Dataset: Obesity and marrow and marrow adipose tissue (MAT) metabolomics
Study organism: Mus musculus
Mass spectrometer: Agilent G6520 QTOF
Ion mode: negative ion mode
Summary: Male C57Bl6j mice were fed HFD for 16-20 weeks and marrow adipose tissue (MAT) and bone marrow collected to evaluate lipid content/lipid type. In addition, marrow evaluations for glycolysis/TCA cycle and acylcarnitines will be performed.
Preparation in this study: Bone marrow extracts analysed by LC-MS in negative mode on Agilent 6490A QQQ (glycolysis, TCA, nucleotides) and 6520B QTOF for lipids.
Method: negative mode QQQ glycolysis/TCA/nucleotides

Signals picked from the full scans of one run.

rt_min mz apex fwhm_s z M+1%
34.30 171.1 4.6e2 24 - -
34.30 285.1 3.0e2 6 - -
34.31 473.3 2.9e2 10 - -
34.35 585.3 4.9e2 28 - -
34.38 274.0 4.6e2 5 - -
34.38 313.9 4.1e2 20 - -
34.38 181.0 3.5e2 20 - -
34.40 171.1 5.8e2 10 - -
34.40 331.1 2.6e2 11 - -
34.41 339.0 7.7e2 15 - -
34.41 445.2 2.5e2 13 - -
34.43 259.9 4.7e2 19 - -
34.45 261.1 6.1e2 36 - -
34.45 282.3 3.8e2 9 - -
34.45 250.0 3.4e2 6 - -
34.45 155.9 2.6e2 5 - -
34.46 211.9 4.1e2 13 - -
34.46 517.3 3.5e2 19 - -
34.48 372.0 3.0e2 13 - -
34.50 274.0 4.1e2 10 - -
34.51 472.2 4.2e2 27 - -
34.51 367.9 3.7e2 6 - -
34.56 111.0 4.3e2 13 - -
34.56 348.9 3.9e2 28 - -
34.56 131.0 2.7e2 7 - -
34.58 341.0 5.0e2 8 - -
34.58 231.0 3.1e2 11 - -
34.59 339.0 5.8e2 14 - -
34.59 357.0 4.3e2 26 - -
34.59 181.0 3.3e2 14 - -
34.61 311.2 6.4e2 18 - -
34.63 291.1 4.4e2 9 - -
34.63 388.1 3.7e2 9 - -
34.68 274.0 3.6e2 13 - -
34.71 403.0 4.9e2 11 - -
34.71 442.9 3.5e2 13 - -
34.71 444.2 3.5e2 25 - -
34.73 274.0 4.4e2 11 - -
34.74 261.0 5.2e2 11 - -
34.74 250.0 3.5e2 7 - -
34.78 112.1 4.4e2 11 - -
34.84 111.0 4.3e2 11 - -
34.88 529.3 3.0e2 11 - -
